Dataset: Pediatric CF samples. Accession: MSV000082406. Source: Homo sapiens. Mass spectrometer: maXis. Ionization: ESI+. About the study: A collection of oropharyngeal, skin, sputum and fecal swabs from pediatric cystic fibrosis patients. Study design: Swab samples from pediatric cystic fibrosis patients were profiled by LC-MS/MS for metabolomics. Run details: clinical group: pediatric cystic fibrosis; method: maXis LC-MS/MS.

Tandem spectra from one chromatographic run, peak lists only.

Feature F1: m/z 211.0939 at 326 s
Ion m/z|norm. int.
208.967|55
200.046|88
190.949|81
168.986|60
149.056|147
141.017|63
133.987|58
127.001|105
125.017|72
119.116|79
106.084|84
106.032|182
105.028|999
79.049|87
77.033|292

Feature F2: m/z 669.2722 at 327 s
Ion m/z|norm. int.
669.269|999
611.253|93
610.260|241
609.249|806
550.220|170
549.228|174
489.214|147
429.186|143
369.168|76
365.135|127
355.280|76
354.111|112
353.095|663
338.103|123
337.102|521
233.073|74
228.143|107
227.139|113

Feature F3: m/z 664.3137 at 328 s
Ion m/z|norm. int.
354.101|102
353.097|999
351.103|38
349.200|41
338.102|54
337.103|668
305.167|43
287.176|67
245.152|37
227.140|255
203.135|40
185.132|64
181.091|37
171.082|42
170.104|44
149.053|85
131.079|42
93.063|51

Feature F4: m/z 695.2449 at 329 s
Ion m/z|norm. int.
367.136|31
366.138|123
365.134|999
355.101|21
354.101|140
353.097|974
337.105|61
169.095|21

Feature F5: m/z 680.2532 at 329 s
Ion m/z|norm. int.
367.143|36
366.138|134
365.133|659
354.098|107
353.098|999
338.103|57
337.101|270
165.050|26

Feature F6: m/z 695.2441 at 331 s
Ion m/z|norm. int.
381.136|29
367.134|25
366.134|215
365.134|999
355.274|22
354.101|135
353.097|943
338.102|25
337.105|39
261.108|23
133.100|20

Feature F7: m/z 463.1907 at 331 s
Ion m/z|norm. int.
463.192|999
349.015|74
347.105|110
334.224|93
301.984|64
281.057|64
271.121|76
267.054|76
254.917|69
251.160|98
177.123|67
158.083|89
149.055|140
145.062|78
133.063|63
119.043|80
105.069|72
105.031|69

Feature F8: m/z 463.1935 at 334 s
Ion m/z|norm. int.
463.193|999
354.058|40
348.118|73
347.109|328
345.148|41
337.839|31
331.005|35
275.006|30
261.108|39
233.073|85
215.021|35
179.097|34
153.087|34
150.059|29
149.074|31
119.077|35
107.077|49
105.029|60

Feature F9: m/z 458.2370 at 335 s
Ion m/z|norm. int.
452.978|66
417.092|87
415.232|63
387.078|68
372.100|63
359.201|66
346.972|77
255.091|67
253.135|64
247.097|72
198.892|66
197.134|66
173.079|64
163.067|172
159.068|72
150.060|163
149.056|999
105.029|93

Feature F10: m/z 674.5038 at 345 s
Ion m/z|norm. int.
513.492|82
366.130|86
365.131|999
363.212|108
361.179|80
359.220|127
337.104|670
335.192|90
322.887|70
315.161|76
313.270|71
267.115|73
209.114|90
195.113|85
163.070|422
155.083|155
149.057|146
117.088|101

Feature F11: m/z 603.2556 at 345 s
Ion m/z|norm. int.
600.369|31
543.382|34
471.343|34
387.212|29
386.988|56
371.215|33
367.137|42
366.138|227
365.134|999
353.176|35
338.106|38
337.109|112
291.179|43
261.105|255
243.092|32
193.038|31
189.100|31
79.059|33

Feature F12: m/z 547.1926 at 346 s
Ion m/z|norm. int.
545.363|24
339.102|20
338.105|229
337.102|999
233.078|194

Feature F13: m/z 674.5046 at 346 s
Ion m/z|norm. int.
672.285|64
657.475|96
378.981|72
366.133|127
365.135|999
359.153|97
349.268|71
343.150|111
337.103|426
265.164|82
259.117|73
243.087|73
215.020|64
175.132|100
163.074|369
157.116|70
149.056|182
133.091|65

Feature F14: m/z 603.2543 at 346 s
Ion m/z|norm. int.
601.375|39
588.224|36
544.313|51
395.174|38
367.116|63
366.137|294
365.134|999
338.087|54
337.101|397
330.102|53
318.940|36
291.190|38
276.139|37
262.114|37
261.104|91
223.160|35
219.100|49
177.124|34

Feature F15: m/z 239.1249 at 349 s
Ion m/z|norm. int.
227.112|81
217.027|60
210.056|49
199.120|61
180.068|106
179.017|67
165.002|76
163.074|50
154.007|81
123.039|71
106.030|127
105.029|999
93.069|61
77.074|52
77.035|126

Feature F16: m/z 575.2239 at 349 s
Ion m/z|norm. int.
543.303|23
457.166|20
388.469|22
367.142|21
366.134|82
365.134|531
339.103|36
338.103|165
337.102|999
335.083|76
293.211|22
262.110|91
261.108|582
233.083|40
191.103|36

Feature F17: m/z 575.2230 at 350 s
Ion m/z|norm. int.
367.146|32
366.135|87
365.135|766
338.111|157
337.102|999
336.092|61
335.091|57
333.130|37
285.064|26
280.103|22
263.164|25
262.111|45
261.107|738
259.098|23
243.092|35
235.127|24
233.078|35
95.081|21

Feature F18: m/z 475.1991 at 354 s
Ion m/z|norm. int.
473.251|97
443.275|71
415.171|84
383.121|74
365.142|76
361.123|71
300.920|81
261.100|118
234.086|89
207.977|75
175.141|74
164.912|90
157.099|70
149.056|999
146.064|71
135.111|133
122.095|76
105.029|285

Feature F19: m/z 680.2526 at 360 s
Ion m/z|norm. int.
367.138|38
366.137|209
365.133|999
338.107|118
337.102|615

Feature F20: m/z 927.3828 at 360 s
Ion m/z|norm. int.
927.384|999
923.016|138
868.356|81
867.353|56
808.377|40
748.332|35
525.162|36
515.278|36
471.279|34
444.242|40
425.225|42
366.214|60
357.206|33
337.103|105
281.106|34
227.151|34
175.111|33
157.097|37

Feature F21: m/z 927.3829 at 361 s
Ion m/z|norm. int.
927.382|999
924.020|54
923.014|52
869.365|24
868.374|52
867.426|30
867.358|146
809.358|22
808.350|20
807.342|34
426.233|18
366.213|55
365.213|22
365.134|19
337.099|20
305.182|22
237.149|21
167.105|20

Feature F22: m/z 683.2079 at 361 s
Ion m/z|norm. int.
370.096|41
369.091|176
367.140|40
366.137|155
366.102|26
365.134|238
339.109|27
338.107|253
337.102|999
218.045|34
217.043|345
149.057|47

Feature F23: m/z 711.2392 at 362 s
Ion m/z|norm. int.
593.233|28
404.990|27
399.167|28
395.161|44
369.090|359
367.133|73
366.137|348
366.096|62
365.242|32
365.134|999
365.099|312
347.228|43
338.106|29
337.107|32
217.044|550
182.054|30
181.044|174
149.055|52

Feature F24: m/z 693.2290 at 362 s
Ion m/z|norm. int.
691.400|36
637.364|37
448.262|35
405.228|36
381.115|77
380.125|38
379.117|264
369.092|64
365.131|240
347.220|44
338.107|386
337.104|999
337.062|38
330.827|38
261.109|39
251.123|74
151.106|42
149.059|42

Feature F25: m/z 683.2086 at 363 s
Ion m/z|norm. int.
445.228|30
437.186|39
370.090|33
369.088|160
367.142|115
366.137|260
365.133|331
339.108|59
338.104|292
337.235|44
337.102|999
335.212|46
218.046|30
217.044|275
149.056|27

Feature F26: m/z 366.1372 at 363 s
Ion m/z|norm. int.
366.140|53
317.859|29
281.139|29
275.091|30
267.053|26
242.061|30
217.045|30
205.121|26
199.046|31
181.064|33
166.055|36
152.991|37
150.062|86
149.057|830
135.118|27
134.981|30
106.032|106
105.029|999

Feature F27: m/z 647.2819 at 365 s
Ion m/z|norm. int.
645.407|22
438.195|67
437.191|288
365.140|21
338.104|45
337.102|999
331.193|20
315.121|30
227.132|21
149.056|164

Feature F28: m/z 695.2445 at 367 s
Ion m/z|norm. int.
383.128|34
382.136|187
381.129|999
366.138|34
365.137|63
338.110|92
337.224|23
337.103|397
335.221|21
255.175|25
253.118|25

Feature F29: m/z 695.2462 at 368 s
Ion m/z|norm. int.
383.131|43
382.135|170
381.128|999
338.104|49
337.103|249

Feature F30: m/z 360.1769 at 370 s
Ion m/z|norm. int.
341.124|45
305.102|35
279.112|35
222.144|29
208.958|36
190.949|137
179.067|107
172.940|28
164.076|107
163.073|545
154.934|33
143.079|38
136.919|42
122.039|29
121.024|368
106.033|47
105.028|999
91.046|28

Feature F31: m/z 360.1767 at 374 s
Ion m/z|norm. int.
239.076|37
238.125|28
228.975|31
206.092|27
190.949|46
179.071|60
172.939|72
164.075|102
163.072|310
154.927|28
136.922|46
122.028|77
121.024|264
107.046|27
106.032|75
105.030|999
91.049|30
81.069|27

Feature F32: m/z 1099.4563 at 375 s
Ion m/z|norm. int.
1099.451|999
1039.443|68
964.059|55
713.334|58
669.059|53
641.699|50
594.635|55
578.801|55
572.995|64
485.322|51
475.338|54
453.172|62
436.772|50
418.231|56
390.327|68
343.209|53
337.101|233
233.077|90

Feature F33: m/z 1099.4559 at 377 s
Ion m/z|norm. int.
1099.461|999
1095.510|38
1039.436|87
941.755|32
750.882|57
718.346|35
714.330|32
696.305|28
667.260|29
597.314|52
539.291|38
510.197|32
400.235|32
337.102|149
283.138|33
261.053|27
143.066|34
99.037|34

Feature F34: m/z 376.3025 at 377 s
Ion m/z|norm. int.
376.307|125
277.168|83
261.027|66
208.965|106
205.124|105
203.118|97
201.089|78
183.021|66
179.068|305
163.071|192
149.109|86
149.056|614
135.114|102
126.124|109
121.024|847
118.047|69
105.029|999
79.050|71

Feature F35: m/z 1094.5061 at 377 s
Ion m/z|norm. int.
957.434|723
898.421|316
837.385|343
778.382|311
717.331|428
683.161|284
658.326|598
657.328|691
598.308|579
597.308|999
538.292|284
537.281|460
495.276|401
477.252|367
417.246|470
381.129|390
357.212|377
337.111|654

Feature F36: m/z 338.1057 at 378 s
Ion m/z|norm. int.
338.106|999
311.086|344
219.012|427
216.120|249
216.024|249
215.017|229
199.047|384
186.982|249
181.035|263
177.162|206
149.057|275
147.079|286
135.114|292
133.078|238
111.006|255
106.032|349
105.029|744
77.032|329

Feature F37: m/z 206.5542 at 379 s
Ion m/z|norm. int.
202.009|291
199.048|112
199.020|65
197.008|780
185.005|56
184.005|120
180.999|61
178.997|442
165.997|101
165.113|50
164.988|45
161.996|49
160.988|376
148.094|60
147.979|329
117.012|60
105.030|999
77.035|187

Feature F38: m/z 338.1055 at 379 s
Ion m/z|norm. int.
338.102|312
288.265|289
236.997|262
215.021|547
212.976|289
197.021|324
185.018|270
181.029|305
164.982|247
149.057|386
137.093|293
106.031|355
105.030|999
99.042|328
95.040|266
80.954|258

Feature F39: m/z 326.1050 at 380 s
Ion m/z|norm. int.
311.072|51
303.068|66
251.073|38
225.058|132
207.047|24
200.045|23
199.042|103
150.059|75
149.056|999
106.033|55
105.029|652

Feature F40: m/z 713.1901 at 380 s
Ion m/z|norm. int.
420.061|52
419.089|48
418.087|150
417.084|785
411.057|55
403.062|27
401.079|33
400.078|265
399.177|28
399.073|999
389.087|77
373.219|26
371.081|41
337.101|36
285.061|34
215.019|36
149.053|65

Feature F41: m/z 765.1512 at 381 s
Ion m/z|norm. int.
471.043|51
470.050|185
469.046|999
453.036|24
452.038|42
451.037|272
389.083|24
371.077|23
337.101|42

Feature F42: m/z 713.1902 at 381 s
Ion m/z|norm. int.
420.060|36
419.090|37
418.089|158
417.082|597
411.058|69
401.074|59
400.078|214
399.073|999
389.088|65
371.081|57
337.105|38
285.061|35
149.057|31

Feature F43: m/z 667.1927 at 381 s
Ion m/z|norm. int.
665.442|48
391.237|62
373.223|163
355.079|82
354.081|160
353.077|999
352.127|20
351.120|64
337.103|24

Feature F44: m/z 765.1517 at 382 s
Ion m/z|norm. int.
472.051|25
471.047|89
470.050|176
469.046|999
453.039|25
452.037|90
451.035|328
389.085|23
371.080|24
337.103|92

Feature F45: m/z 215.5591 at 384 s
Ion m/z|norm. int.
203.018|126
202.013|400
198.007|106
197.983|97
197.060|250
197.010|999
195.940|94
184.000|325
178.998|417
160.988|465
150.988|188
148.986|128
147.983|102
142.072|101
106.034|126
105.029|759
92.997|117
71.945|104

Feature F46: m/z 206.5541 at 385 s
Ion m/z|norm. int.
202.011|145
201.007|37
199.041|150
198.025|57
197.008|508
184.005|120
183.035|40
179.000|522
168.976|43
165.991|77
160.988|218
150.061|47
120.992|44
116.998|49
106.033|84
105.030|999
78.039|44
77.034|52

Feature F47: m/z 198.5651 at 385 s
Ion m/z|norm. int.
189.046|101
187.000|91
182.037|85
181.034|287
173.016|301
171.065|125
163.021|271
147.979|141
145.007|128
137.041|124
119.030|238
105.029|999
103.047|120
95.013|110
77.032|141

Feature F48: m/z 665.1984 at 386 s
Ion m/z|norm. int.
371.206|22
354.079|25
353.076|193
351.115|33
351.076|47
339.110|28
338.105|195
337.103|999
149.056|37

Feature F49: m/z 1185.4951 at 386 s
Ion m/z|norm. int.
1185.497|999
1181.556|51
1126.502|41
1044.475|43
1043.471|43
985.285|38
863.963|37
853.387|40
772.235|39
744.351|89
683.334|62
623.311|36
515.355|38
497.171|37
477.740|41
443.256|47
339.116|49
337.103|225

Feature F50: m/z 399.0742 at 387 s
Ion m/z|norm. int.
371.074|176
287.062|148
283.026|150
275.133|153
249.039|267
227.072|148
216.024|204
215.020|999
203.144|157
197.009|524
193.085|191
178.998|483
160.986|336
149.054|635
123.113|150
120.017|148
109.066|150
105.030|406

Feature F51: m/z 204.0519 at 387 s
Ion m/z|norm. int.
202.023|248
201.004|92
197.009|999
193.035|134
179.003|136
165.996|115
160.987|720
150.985|139
116.997|142
105.031|928
92.996|97
77.034|207

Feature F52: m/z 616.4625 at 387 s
Ion m/z|norm. int.
600.430|96
454.291|88
452.280|84
399.073|144
337.103|344
334.108|107
326.156|94
321.132|121
283.277|206
282.277|999
281.172|94
276.083|102
274.073|87
177.106|177
149.057|295
133.084|268
100.115|84
81.069|93

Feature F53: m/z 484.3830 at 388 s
Ion m/z|norm. int.
462.128|37
461.133|108
460.128|171
459.128|412
357.252|46
356.102|58
355.100|228
330.085|43
329.085|122
327.106|90
326.104|222
311.072|45
303.066|76
225.059|81
199.040|46
150.061|118
149.056|999
105.029|495

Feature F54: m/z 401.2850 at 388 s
Ion m/z|norm. int.
401.287|999
399.298|22
373.218|26
358.255|30
358.220|27
337.217|27
337.179|24
285.102|23
225.055|23
215.017|119
197.007|31
184.004|23
178.998|42
163.112|27
160.986|48
149.056|123
137.089|26
105.036|34

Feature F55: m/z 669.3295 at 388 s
Ion m/z|norm. int.
669.332|95
393.230|38
392.239|125
391.234|388
375.226|45
374.229|114
373.225|999
371.208|94
357.194|42
356.218|71
355.213|297
354.084|39
353.077|225
338.106|54
337.102|217
167.069|41
163.073|48
149.053|37

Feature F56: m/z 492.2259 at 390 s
Ion m/z|norm. int.
490.339|373
489.401|38
489.340|500
489.267|45
475.110|150
389.089|72
371.079|51
356.058|41
335.099|180
334.092|999
309.092|38
262.088|48
256.116|51
237.016|38
221.109|39
150.057|85
149.055|203
105.030|128

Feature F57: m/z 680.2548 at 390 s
Ion m/z|norm. int.
367.140|27
366.137|170
365.134|999
338.105|88
337.102|412
233.077|22

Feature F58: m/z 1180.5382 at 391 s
Ion m/z|norm. int.
1180.538|914
1103.501|385
1044.480|252
1043.484|313
985.454|299
983.423|334
882.436|256
804.394|370
803.388|353
745.353|358
744.381|265
743.357|536
721.158|273
683.338|999
625.326|254
623.326|603
338.105|345
337.108|552

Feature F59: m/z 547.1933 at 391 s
Ion m/z|norm. int.
545.347|31
545.179|35
373.086|25
371.229|22
338.104|202
337.102|999
271.098|22
233.076|126
230.065|20
184.060|22
177.131|23
157.093|24
149.056|36
147.077|27
133.082|23
107.082|21
83.048|22

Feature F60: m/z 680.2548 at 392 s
Ion m/z|norm. int.
387.072|20
367.141|41
366.137|192
365.134|999
354.098|29
353.096|434
338.105|78
337.102|533
234.082|21
233.076|497
149.057|40
